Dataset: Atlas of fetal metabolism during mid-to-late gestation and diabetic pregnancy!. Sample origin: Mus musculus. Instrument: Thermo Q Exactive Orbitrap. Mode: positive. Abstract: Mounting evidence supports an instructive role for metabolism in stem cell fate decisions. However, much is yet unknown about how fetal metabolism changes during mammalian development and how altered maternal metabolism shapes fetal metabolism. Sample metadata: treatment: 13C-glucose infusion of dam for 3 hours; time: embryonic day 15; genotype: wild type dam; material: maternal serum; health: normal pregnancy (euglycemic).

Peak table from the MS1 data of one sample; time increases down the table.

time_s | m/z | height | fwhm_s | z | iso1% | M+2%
721 | 147.088 | 2.3e5 | 23 | - | - | -
721 | 147.104 | 2.3e5 | 27 | - | - | -
721 | 147.136 | 1.8e5 | 27 | 1 | 15 | -
721 | 147.124 | 1.8e5 | 20 | - | - | -
721 | 174.123 | 7.7e4 | 23 | - | - | -
721 | 130.103 | 5.7e4 | 23 | - | - | -
721 | 130.081 | 4.0e4 | 20 | - | - | -
721 | 130.071 | 3.3e4 | 23 | - | - | -
721 | 493.178 | 2.5e4 | 27 | - | - | -
721 | 515.160 | 2.0e4 | 30 | - | - | -
721 | 130.066 | 1.8e4 | 17 | - | - | -
721 | 380.181 | 1.7e4 | 34 | - | - | -
721 | 225.089 | 1.7e4 | 37 | - | - | -
721 | 273.067 | 1.6e4 | 40 | - | - | -
721 | 139.111 | 1.5e4 | 349 | - | - | -
721 | 375.136 | 1.3e4 | 40 | - | - | -
721 | 129.091 | 9.7e3 | 44 | - | - | -
724 | 147.125 | 1.5e5 | 23 | - | - | -
724 | 475.168 | 5.9e4 | 37 | - | - | -
724 | 267.061 | 5.6e4 | 41 | - | - | -
724 | 212.063 | 3.1e4 | 33 | - | - | -
724 | 347.073 | 2.3e4 | 56 | - | - | -
724 | 397.190 | 2.2e4 | 20 | - | - | -
724 | 207.091 | 2.1e4 | 113 | - | - | -
724 | 581.252 | 2.0e4 | 24 | - | - | -
724 | 335.185 | 1.5e4 | 24 | - | - | -
724 | 385.242 | 1.4e4 | 24 | - | - | -
728 | 147.100 | 1.6e5 | 23 | - | - | -
728 | 340.189 | 3.4e4 | 34 | - | - | -
728 | 128.070 | 2.4e4 | 124 | - | - | -
728 | 130.048 | 2.0e4 | 37 | - | - | -
728 | 289.043 | 1.7e4 | 41 | - | - | -
731 | 369.055 | 3.6e4 | 69 | - | - | -
731 | 212.015 | 2.7e4 | 42 | - | - | -
731 | 469.014 | 1.9e4 | 100 | - | - | -
734 | 285.068 | 1.3e4 | 145 | - | - | -
734 | 217.022 | 1.0e4 | 13 | - | - | -
737 | 175.178 | 1.3e5 | 16 | - | - | -
737 | 173.109 | 4.1e4 | 69 | - | - | -
737 | 217.179 | 1.4e4 | 246 | - | - | -
737 | 431.010 | 1.1e4 | 40 | - | - | -
737 | 211.064 | 1.1e4 | 20 | - | - | -
737 | 166.107 | 1.1e4 | 16 | - | - | -
741 | 175.103 | 1.3e5 | 20 | - | - | -
741 | 70.065 | 7.5e4 | 13 | - | - | -
741 | 321.223 | 5.3e4 | 20 | - | - | -
741 | 175.099 | 5.2e4 | 29 | - | - | -
741 | 533.274 | 2.1e4 | 23 | - | - | -
741 | 166.086 | 1.4e4 | 191 | - | - | -
741 | 673.226 | 1.3e4 | 62 | - | - | -
741 | 279.100 | 1.0e4 | 16 | - | - | -
744 | 175.059 | 3.6e5 | 26 | 1 | 9 | -
744 | 175.126 | 3.5e5 | 32 | - | - | -
744 | 175.125 | 2.7e5 | 32 | - | - | -
744 | 175.108 | 1.3e5 | 23 | - | - | -
744 | 175.133 | 9.5e4 | 20 | - | - | -
744 | 175.152 | 9.0e4 | 23 | - | - | -
744 | 368.195 | 3.2e4 | 23 | - | - | -
744 | 179.090 | 2.4e4 | 29 | - | - | -
744 | 389.126 | 1.7e4 | 19 | - | - | -
744 | 192.159 | 1.3e4 | 239 | - | - | -
744 | 180.074 | 1.2e4 | 16 | - | - | -
744 | 174.127 | 1.1e4 | 249 | - | - | -
747 | 371.211 | 2.7e5 | 19 | 1 | 20 | -
747 | 158.092 | 2.3e5 | 26 | 1 | 9 | -
747 | 219.108 | 1.7e5 | 23 | 1 | 11 | -
747 | 178.128 | 1.6e5 | 29 | - | - | -
747 | 343.205 | 1.3e5 | 23 | 1 | 17 | -
747 | 365.187 | 9.0e4 | 23 | - | - | -
747 | 213.074 | 6.9e4 | 26 | - | - | -
747 | 295.077 | 6.5e4 | 26 | - | - | -
747 | 179.131 | 5.0e4 | 29 | - | - | -
747 | 523.340 | 4.8e4 | 16 | - | - | -
747 | 545.323 | 3.7e4 | 13 | - | - | -
747 | 201.115 | 3.1e4 | 32 | - | - | -
747 | 393.193 | 2.9e4 | 19 | - | - | -
747 | 317.059 | 2.6e4 | 29 | - | - | -
747 | 408.187 | 2.0e4 | 22 | - | - | -
747 | 469.188 | 1.8e4 | 13 | - | - | -
747 | 452.320 | 1.3e4 | 249 | - | - | -
747 | 243.137 | 1.3e4 | 22 | - | - | -
747 | 159.076 | 1.1e4 | 239 | - | - | -
750 | 175.111 | 3.4e5 | 29 | - | - | -
750 | 175.055 | 3.3e5 | 26 | - | - | -
750 | 175.149 | 1.3e5 | 16 | - | - | -
750 | 219.082 | 1.2e5 | 36 | - | - | -
750 | 130.097 | 5.8e4 | 29 | - | - | -
750 | 212.127 | 3.9e4 | 83 | - | - | -
750 | 539.298 | 3.3e4 | 16 | - | - | -
750 | 212.084 | 3.2e4 | 63 | - | - | -
750 | 235.056 | 2.1e4 | 32 | - | - | -
750 | 253.095 | 2.1e4 | 42 | - | - | -
750 | 172.096 | 1.7e4 | 246 | - | - | -
750 | 73.063 | 1.7e4 | 32 | - | - | -
750 | 475.038 | 1.6e4 | 19 | - | - | -
750 | 157.108 | 1.6e4 | 36 | - | - | -
750 | 252.143 | 1.6e4 | 249 | - | - | -
750 | 87.079 | 1.4e4 | 36 | - | - | -
750 | 432.236 | 1.3e4 | 223 | - | - | -
750 | 114.055 | 1.2e4 | 35 | - | - | -
753 | 147.093 | 8.7e4 | 19 | - | - | -
753 | 158.081 | 2.0e4 | 246 | - | - | -
753 | 198.097 | 1.8e4 | 103 | - | - | -
753 | 304.247 | 1.7e4 | 249 | - | - | -
753 | 235.097 | 1.6e4 | 16 | - | - | -
753 | 135.066 | 1.5e4 | 249 | - | - | -
753 | 223.096 | 1.5e4 | 239 | - | - | -
753 | 213.159 | 1.5e4 | 249 | - | - | -
753 | 177.112 | 1.3e4 | 230 | - | - | -
753 | 200.183 | 1.2e4 | 167 | - | - | -
753 | 212.052 | 1.1e4 | 42 | - | - | -
757 | 327.007 | 2.1e4 | 365 | - | - | -
757 | 184.133 | 1.1e4 | 172 | - | - | -
757 | 201.159 | 9.4e3 | 213 | - | - | -
760 | 231.069 | 4.1e4 | 115 | - | - | -
760 | 212.175 | 3.4e4 | 79 | - | - | -
760 | 212.105 | 3.3e4 | 229 | - | - | -
760 | 212.103 | 2.6e4 | 69 | - | - | -
760 | 168.123 | 1.3e4 | 239 | - | - | -
760 | 277.198 | 1.2e4 | 223 | - | - | -
760 | 128.107 | 9.7e3 | 210 | - | - | -
763 | 189.159 | 4.4e4 | 39 | - | - | -
763 | 212.061 | 4.0e4 | 131 | - | - | -
763 | 146.081 | 1.9e4 | 246 | - | - | -
763 | 208.190 | 1.8e4 | 284 | - | - | -
763 | 130.050 | 1.6e4 | 249 | - | - | -
766 | 189.105 | 6.6e4 | 13 | - | - | -
766 | 189.148 | 1.5e4 | 44 | - | - | -
766 | 357.221 | 1.4e4 | 13 | - | - | -
766 | 363.245 | 1.4e4 | 16 | - | - | -
766 | 158.096 | 1.1e4 | 91 | - | - | -
766 | 191.110 | 1.1e4 | 200 | - | - | -
766 | 246.133 | 1.1e4 | 216 | - | - | -
766 | 215.163 | 1.0e4 | 204 | - | - | -
766 | 227.090 | 9.7e3 | 17 | - | - | -
769 | 211.116 | 1.2e5 | 23 | - | - | -
769 | 175.178 | 1.1e5 | 30 | - | - | -
769 | 189.064 | 8.0e4 | 23 | - | - | -
769 | 144.113 | 5.7e4 | 23 | - | - | -
769 | 400.221 | 5.6e4 | 23 | - | - | -
769 | 189.143 | 5.5e4 | 26 | - | - | -
769 | 189.141 | 3.0e4 | 33 | - | - | -
769 | 189.123 | 2.3e4 | 26 | - | - | -
769 | 172.107 | 1.9e4 | 17 | - | - | -
769 | 233.124 | 1.7e4 | 23 | - | - | -
769 | 174.112 | 1.5e4 | 249 | - | - | -
769 | 309.092 | 1.4e4 | 30 | - | - | -
769 | 155.078 | 1.2e4 | 33 | - | - | -
769 | 235.168 | 1.2e4 | 229 | - | - | -
769 | 471.004 | 1.2e4 | 61 | - | - | -
773 | 190.131 | 1.1e5 | 26 | - | - | -
773 | 233.098 | 2.9e4 | 23 | - | - | -
773 | 283.038 | 1.7e4 | 13 | - | - | -
773 | 171.137 | 1.5e4 | 204 | - | - | -
773 | 158.915 | 1.4e4 | 17 | - | - | -
773 | 176.149 | 1.1e4 | 43 | - | - | -
773 | 204.122 | 1.0e4 | 210 | - | - | -
773 | 139.050 | 9.8e3 | 197 | - | - | -
773 | 401.246 | 8.2e3 | 194 | - | - | -
773 | 113.096 | 7.8e3 | 23 | - | - | -
773 | 194.138 | 7.5e3 | 61 | - | - | -
776 | 189.107 | 6.7e4 | 17 | - | - | -
776 | 189.164 | 6.1e4 | 23 | - | - | -
776 | 189.202 | 5.1e4 | 26 | - | - | -
776 | 212.130 | 3.4e4 | 44 | - | - | -
776 | 189.099 | 2.1e4 | 23 | - | - | -
776 | 189.116 | 1.6e4 | 20 | - | - | -
776 | 190.049 | 1.5e4 | 342 | - | - | -
776 | 332.053 | 1.0e4 | 169 | - | - | -
776 | 247.042 | 9.2e3 | 50 | - | - | -
776 | 220.182 | 9.1e3 | 197 | - | - | -
776 | 127.075 | 8.6e3 | 194 | - | - | -
776 | 191.127 | 8.4e3 | 204 | - | - | -
780 | 290.268 | 1.2e4 | 204 | - | - | -
780 | 185.117 | 8.0e3 | 17 | - | - | -
783 | 189.205 | 3.5e4 | 37 | - | - | -
783 | 176.092 | 1.3e4 | 200 | - | - | -
783 | 203.183 | 1.2e4 | 207 | - | - | -
786 | 212.073 | 1.2e4 | 34 | - | - | -
786 | 148.096 | 8.7e3 | 184 | - | - | -
786 | 244.190 | 8.6e3 | 194 | - | - | -
790 | 175.058 | 1.0e5 | 20 | - | - | -
790 | 147.161 | 3.3e4 | 40 | - | - | -
790 | 322.909 | 2.0e4 | 180 | - | - | -
790 | 146.980 | 1.7e4 | 249 | - | - | -
790 | 244.932 | 1.3e4 | 187 | - | - | -
793 | 144.982 | 3.9e4 | 259 | - | - | -
793 | 391.959 | 2.2e4 | 140 | - | - | -
793 | 142.086 | 1.4e4 | 236 | - | - | -
793 | 173.136 | 9.4e3 | 187 | - | - | -
793 | 157.097 | 9.3e3 | 190 | - | - | -
793 | 302.916 | 8.8e3 | 48 | - | - | -
793 | 295.972 | 8.7e3 | 117 | - | - | -
793 | 118.052 | 7.2e3 | 38 | - | - | -
793 | 321.913 | 5.8e3 | 27 | - | - | -
797 | 313.982 | 2.0e4 | 154 | - | - | -
797 | 162.131 | 8.5e3 | 34 | - | - | -
797 | 324.898 | 6.7e3 | 34 | - | - | -
797 | 162.112 | 6.7e3 | 174 | - | - | -
800 | 279.101 | 1.0e4 | 200 | - | - | -
